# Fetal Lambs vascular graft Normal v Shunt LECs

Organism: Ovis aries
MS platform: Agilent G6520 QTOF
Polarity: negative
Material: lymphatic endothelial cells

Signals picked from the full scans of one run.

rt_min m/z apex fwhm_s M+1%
0.25 193.032 2.5e3 14 -
0.43 235.010 4.1e3 11 -
0.53 235.015 3.2e3 9 -
0.70 235.001 3.7e3 5 -
0.83 235.014 3.4e3 16 -
0.85 249.016 7.5e3 9 -
1.15 249.011 8.0e3 14 -
1.28 193.028 2.9e3 4 -
1.30 192.993 2.8e3 24 -
1.31 249.015 7.6e3 9 -
1.33 235.011 4.5e3 25 -
1.35 282.251 2.9e3 77 -
1.43 171.136 2.4e3 5 -
1.50 325.184 2.7e3 67 -
1.50 187.008 2.6e3 26 -
1.60 154.955 4.5e3 6 -
1.68 300.991 4.7e3 7 -
1.68 336.326 4.3e3 6 25
1.68 59.014 3.9e3 7 -
1.70 249.014 7.1e3 6 -
1.71 996.009 7.4e3 7 25
1.71 201.025 6.8e3 8 15
1.71 242.966 5.9e3 8 25
1.71 279.232 5.7e3 10 -
1.71 207.009 5.6e3 7 -
1.73 982.990 3.0e4 7 21
1.73 955.970 2.2e4 7 21
1.73 281.248 1.1e4 8 20
1.73 240.969 9.8e3 8 -
1.73 217.002 5.7e3 8 -
1.73 1015.981 4.8e3 7 30
1.73 151.055 4.8e3 6 -
1.73 179.015 3.7e3 7 -
1.73 143.107 3.2e3 6 -
1.73 263.036 2.6e3 9 -
1.80 175.043 2.0e4 16 12
1.80 207.068 7.2e3 14 21
1.81 220.988 7.2e3 6 -
1.81 221.019 5.5e3 6 -
1.83 980.017 3.8e5 45 -
